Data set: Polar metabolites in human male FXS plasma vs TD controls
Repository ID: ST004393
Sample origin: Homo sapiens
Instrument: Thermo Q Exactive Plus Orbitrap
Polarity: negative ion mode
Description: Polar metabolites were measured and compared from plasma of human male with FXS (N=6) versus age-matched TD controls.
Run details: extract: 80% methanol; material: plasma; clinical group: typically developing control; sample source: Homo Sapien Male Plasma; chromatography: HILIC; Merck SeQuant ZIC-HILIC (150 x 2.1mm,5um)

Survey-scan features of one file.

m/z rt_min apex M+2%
77.296 8.50 2.1e5 -
240.043 8.50 1.9e5 -
77.297 8.50 1.4e5 -
256.002 8.51 7.6e5 -
337.021 8.51 5.8e5 -
660.571 8.51 5.1e5 -
681.051 8.51 4.9e5 -
283.025 8.51 4.3e5 -
290.928 8.51 4.0e5 -
670.058 8.51 3.7e5 -
291.115 8.51 3.4e5 -
667.058 8.51 3.2e5 -
505.039 8.51 3.0e5 -
285.041 8.51 2.7e5 -
652.582 8.51 2.0e5 -
462.068 8.51 2.0e5 -
666.556 8.51 2.0e5 -
228.042 8.51 1.4e5 -
240.990 8.51 1.4e5 -
496.046 8.52 7.9e5 -
329.532 8.52 7.3e5 -
254.993 8.52 7.2e5 -
157.021 8.52 6.3e5 -
334.027 8.52 6.3e5 -
294.091 8.52 5.3e5 -
291.130 8.52 4.4e5 -
816.100 8.52 4.4e5 -
291.034 8.52 3.8e5 -
73.342 8.52 3.3e5 -
248.097 8.52 2.1e5 -
826.086 8.52 2.0e5 -
80.120 8.52 1.7e5 -
670.559 8.52 1.1e5 -
272.033 8.53 4.1e5 -
256.014 8.53 3.0e5 -
200.995 8.55 8.5e5 -
311.020 8.55 8.2e5 -
72.771 8.55 7.1e5 -
329.004 8.55 6.9e5 -
621.122 8.55 4.9e5 -
348.004 8.55 4.8e5 -
203.103 8.55 4.8e5 -
973.128 8.55 4.6e5 -
123.042 8.55 4.4e5 -
269.009 8.55 4.3e5 -
73.230 8.55 3.8e5 -
513.023 8.55 3.3e5 -
212.959 8.55 2.6e5 -
701.008 8.55 2.0e5 -
397.977 8.55 1.6e5 -
286.061 8.55 1.4e5 -
329.063 8.55 4.4e5 -
661.566 8.55 4.3e5 -
328.992 8.55 3.6e5 -
301.035 8.55 3.2e5 -
267.030 8.55 1.5e5 -
505.540 8.55 1.5e5 -
351.050 8.57 6.2e5 -
82.258 8.57 5.8e5 -
244.001 8.57 5.5e5 -
329.225 8.57 4.4e5 -
369.010 8.57 4.2e5 -
159.113 8.57 4.1e5 -
228.990 8.57 3.7e5 -
164.078 8.57 3.3e5 -
168.006 8.57 3.3e5 -
496.548 8.57 2.9e5 -
97.181 8.57 2.6e5 -
71.456 8.57 1.5e5 -
233.077 8.57 1.4e5 -
329.057 8.58 6.9e5 -
652.081 8.58 5.9e5 -
329.219 8.58 3.7e5 -
352.015 8.58 1.9e5 -
627.114 8.58 1.5e5 -
328.837 8.59 3.5e5 -
290.923 8.60 3.6e5 -
328.987 8.60 2.1e5 -
75.007 8.62 7.1e5 -
291.028 8.62 2.7e5 -
329.080 8.62 1.3e5 -
477.087 8.62 1.2e5 -
540.119 8.62 1.0e5 -
116.071 8.64 6.3e5 -
107.024 8.64 4.0e5 -
82.040 8.64 3.4e5 -
86.023 8.64 3.0e5 -
74.992 8.64 1.7e5 -
266.089 8.64 1.3e5 -
283.013 8.64 1.0e5 -
447.038 8.65 1.3e5 -
102.055 8.67 4.9e5 -
151.062 8.67 1.8e5 -
108.044 8.67 1.2e5 -
166.050 8.67 9.3e4 -
476.084 8.67 8.4e5 -
603.260 8.67 8.7e4 -
261.073 8.67 7.6e4 -
166.523 8.69 3.3e5 -
339.200 8.69 1.0e5 -
617.276 8.69 8.2e4 -
629.102 8.71 1.9e5 -
687.030 8.71 1.6e5 -
683.035 8.72 4.9e5 43
279.233 8.72 9.0e4 -
607.133 8.74 8.3e5 -
92.024 8.74 7.5e5 -
118.040 8.74 7.4e5 -
136.051 8.74 7.4e5 -
159.067 8.74 6.9e5 -
133.051 8.74 6.9e5 -
82.028 8.74 6.7e5 -
108.019 8.74 5.3e5 -
81.044 8.74 5.2e5 -
175.062 8.74 4.8e5 -
82.040 8.74 4.6e5 -
124.050 8.74 3.9e5 -
149.046 8.74 3.9e5 -
125.035 8.74 3.8e5 -
189.077 8.74 3.8e5 -
110.035 8.74 3.6e5 -
172.062 8.74 3.6e5 -
86.023 8.74 3.1e5 -
146.071 8.74 2.9e5 -
173.082 8.74 2.7e5 -
99.019 8.74 2.5e5 -
146.035 8.74 2.4e5 -
127.050 8.74 2.4e5 -
135.030 8.74 2.3e5 -
97.039 8.74 2.2e5 -
177.077 8.74 2.2e5 -
133.040 8.74 2.1e5 -
225.089 8.74 2.1e5 -
160.061 8.74 2.1e5 -
114.018 8.74 2.0e5 -
201.078 8.74 1.8e5 -
159.029 8.74 1.7e5 -
113.034 8.74 1.7e5 -
96.008 8.74 1.7e5 -
150.030 8.74 1.6e5 -
164.082 8.74 1.6e5 -
111.055 8.74 1.6e5 -
504.127 8.74 1.3e5 -
166.061 8.74 1.3e5 -
119.060 8.74 1.3e5 -
393.019 8.74 1.1e5 -
185.082 8.74 1.1e5 -
170.046 8.74 8.9e4 -
315.226 8.74 1.8e5 -
686.034 8.74 9.5e4 -
373.032 8.76 1.3e5 -
138.030 8.76 1.2e5 -
94.990 8.76 7.9e4 -
315.066 8.76 4.8e5 -
315.012 8.76 2.8e5 -
315.077 8.76 2.6e5 -
315.001 8.76 2.2e5 -
389.010 8.76 2.1e5 -
228.089 8.76 1.6e5 -
226.073 8.76 1.0e5 -
653.073 8.76 9.6e4 -
242.105 8.76 8.0e4 -
675.043 8.76 7.0e4 -
174.088 8.78 8.4e5 -
78.760 8.78 4.2e5 -
271.052 8.78 3.4e5 -
199.029 8.78 2.2e5 -
288.055 8.78 1.6e5 -
173.998 8.78 1.5e5 -
127.039 8.78 1.2e5 -
399.024 8.78 1.0e5 -
151.039 8.78 8.9e4 -
241.084 8.79 1.1e5 -
229.084 8.79 9.2e4 -
257.035 8.79 8.5e4 -
223.073 8.79 8.4e4 -
351.998 8.79 7.4e4 -
230.068 8.79 7.2e4 -
669.047 8.81 8.9e5 -
133.051 8.81 5.3e5 -
671.043 8.81 4.7e5 74
260.036 8.81 2.8e5 -
345.002 8.81 2.2e5 -
94.976 8.81 1.6e5 -
243.057 8.81 1.3e5 -
191.056 8.81 8.3e4 -
136.039 8.81 8.0e4 -
355.034 8.81 1.6e5 -
177.992 8.83 8.1e5 -
88.039 8.83 6.7e5 -
176.496 8.83 2.8e5 -
94.992 8.83 1.2e5 -
123.901 8.83 1.1e5 -
315.017 8.84 4.7e5 -
315.072 8.84 2.7e5 -
314.865 8.84 2.3e5 -
84.942 8.85 8.9e4 -
142.040 8.85 8.9e4 -
708.998 8.85 8.9e4 -
315.006 8.86 2.1e5 -
314.984 8.86 1.9e5 -
660.045 8.86 8.6e4 -
133.051 8.88 4.3e5 -
190.073 8.88 1.3e5 -
188.057 8.88 1.2e5 -
196.062 8.88 1.2e5 -
119.060 8.88 1.1e5 -
89.013 8.88 1.0e5 -
155.035 8.88 8.1e4 -
150.041 8.88 7.0e4 -
315.104 8.90 1.6e5 -
99.044 8.90 1.1e5 -
185.111 8.90 1.1e5 -
348.001 8.93 6.8e5 -
88.039 8.93 5.7e5 -
347.003 8.93 3.3e5 -
224.023 8.93 3.3e5 -
291.101 8.93 1.5e5 -
120.995 8.93 1.2e5 -
136.043 8.93 1.2e5 -
103.998 8.93 1.1e5 -
111.055 8.93 1.0e5 -
140.034 8.93 9.5e4 -
315.078 8.93 1.5e5 -
173.008 8.95 3.5e5 -
183.067 8.95 8.0e4 -
144.066 8.95 7.9e4 -
240.000 8.95 1.4e5 -
374.979 8.95 1.0e5 -
290.100 8.95 8.9e4 -
135.011 8.97 1.6e5 -
74.992 8.97 1.5e5 -
300.005 8.97 1.5e5 -
164.046 8.97 9.9e4 -
171.006 8.97 9.6e4 -
136.039 8.97 7.9e4 -
315.098 8.97 7.6e4 -
342.000 8.98 8.5e5 -
297.153 8.98 3.7e5 -
265.148 8.98 2.9e5 -
311.169 9.00 7.9e5 -
325.184 9.00 7.3e5 -
135.944 9.00 5.6e5 -
122.024 9.00 5.5e5 -
190.017 9.00 4.4e5 -
339.200 9.00 3.3e5 -
172.024 9.00 2.3e5 -
348.998 9.00 1.1e5 -
189.040 9.00 9.3e4 -
132.019 9.00 7.2e4 -
182.996 9.00 6.9e4 -
166.014 9.02 6.1e5 -
137.939 9.02 2.2e5 -
139.006 9.02 2.0e5 -
195.050 9.02 1.2e5 -
426.023 9.02 9.2e4 -
117.055 9.02 8.8e4 -
250.987 9.02 7.2e4 -
175.024 9.05 9.0e5 -
115.002 9.05 4.1e5 -
74.023 9.05 3.9e5 -
336.899 9.05 1.5e5 -
109.003 9.05 1.5e5 -
94.991 9.05 1.3e5 -
251.003 9.05 1.1e5 -
140.071 9.05 1.1e5 -
150.030 9.05 9.7e4 -
111.055 9.05 9.0e4 -
134.071 9.05 8.9e4 -
133.059 9.05 8.8e4 -
485.134 9.05 8.3e4 -
148.062 9.05 8.2e4 -
396.865 9.05 8.2e4 -
253.032 9.05 8.1e4 -
114.027 9.05 7.4e4 -
353.060 9.05 1.4e5 -
157.013 9.07 2.0e5 -
175.018 9.07 1.7e5 -
177.040 9.07 1.7e5 -
180.033 9.07 1.0e5 -
474.843 9.07 7.6e4 -
388.892 9.09 9.8e4 -
203.067 9.09 9.3e4 -
118.021 9.09 8.1e4 -
227.982 9.10 1.7e5 -
74.992 9.12 1.4e5 -
212.005 9.12 1.1e5 -
126.027 9.12 1.0e5 -
109.028 9.12 1.0e5 -
89.013 9.12 1.0e5 -
157.061 9.12 7.1e4 -
134.960 9.12 7.0e4 -
77.968 9.14 4.2e5 -
78.966 9.14 3.8e5 -
284.974 9.14 1.1e5 -
162.078 9.14 8.6e4 -
138.055 9.14 6.9e4 -
460.974 9.15 7.6e4 -
85.028 9.17 8.2e5 -
91.029 9.17 6.9e5 -
123.019 9.17 1.2e5 -
390.982 9.17 1.2e5 11
318.020 9.17 8.3e4 -
94.950 9.17 7.4e4 -
167.057 9.17 7.0e4 -
133.051 9.19 4.9e5 -
165.040 9.19 3.9e5 -
177.077 9.19 2.3e5 -
190.073 9.19 2.0e5 -
183.067 9.19 1.4e5 -
214.073 9.19 1.4e5 -
185.082 9.19 1.3e5 -
174.066 9.19 1.3e5 -
188.057 9.19 1.2e5 -
89.013 9.19 1.1e5 -
178.061 9.19 1.0e5 -
169.051 9.19 9.9e4 -
200.057 9.19 9.9e4 -
176.046 9.19 9.8e4 -
199.062 9.19 9.6e4 -
191.056 9.19 9.3e4 -
138.030 9.19 8.8e4 -
158.071 9.19 7.9e4 -
130.997 9.19 7.8e4 -
155.035 9.19 7.8e4 -
151.062 9.19 7.5e4 -
205.072 9.19 7.2e4 -
160.024 9.21 7.4e5 -
442.963 9.22 2.3e5 -
209.030 9.24 8.3e5 -
99.007 9.24 7.2e5 -
120.011 9.24 7.1e5 -
116.034 9.24 2.1e5 -
520.940 9.24 1.3e5 -
139.039 9.24 7.9e4 -
123.901 9.24 7.9e4 -
188.985 9.24 7.7e4 -
83.012 9.26 4.2e5 -
158.126 9.26 6.9e4 -
91.029 9.29 5.3e5 -
133.050 9.29 3.3e5 -
74.992 9.29 1.5e5 -
135.030 9.29 1.3e5 -
134.071 9.29 8.4e4 -
396.957 9.29 7.9e4 -
260.999 9.31 4.5e5 -
151.984 9.31 2.3e5 -
247.031 9.31 1.2e5 -
94.976 9.33 1.9e5 -
180.033 9.33 8.9e4 -
94.950 9.36 7.7e4 -
347.040 9.36 7.0e4 -
261.029 9.36 2.1e5 -
151.039 9.38 9.6e4 -
133.051 9.43 6.3e5 -
183.067 9.43 2.1e5 -
212.094 9.43 1.9e5 -
89.013 9.43 1.7e5 -
200.094 9.43 1.6e5 -
120.019 9.43 1.6e5 -
174.066 9.43 1.5e5 -
135.030 9.43 1.5e5 -
166.061 9.43 1.4e5 -
156.056 9.43 1.3e5 -
204.088 9.43 1.3e5 -
119.060 9.43 1.3e5 -
191.057 9.43 1.3e5 -
203.093 9.43 1.1e5 -
199.062 9.43 1.1e5 -
96.055 9.43 1.0e5 -
138.019 9.43 8.5e4 -
165.077 9.43 8.3e4 -
217.072 9.43 8.3e4 -
172.969 9.43 8.0e4 -
264.101 9.43 7.9e4 -
154.086 9.43 7.7e4 -
227.068 9.43 7.3e4 -
282.111 9.43 7.2e4 -
335.048 9.43 7.0e4 -
172.949 9.45 1.2e5 -
307.151 9.45 7.2e4 -
103.002 9.48 4.9e5 -
74.992 9.48 1.8e5 -
117.055 9.48 8.0e4 -
95.009 9.48 7.8e4 -
154.959 9.48 7.5e4 -
85.028 9.50 4.9e5 -
172.965 9.50 1.1e5 -
156.951 9.50 1.1e5 -
140.011 9.50 8.0e4 -
133.051 9.53 4.2e5 -
95.012 9.53 9.0e4 -
139.039 9.53 7.3e4 -
194.939 9.55 3.3e5 -
213.089 9.55 1.8e5 -
134.972 9.55 1.2e5 -
212.094 9.55 1.1e5 -
274.141 9.55 8.9e4 -
232.028 9.55 8.8e4 -
267.066 9.55 8.6e4 -
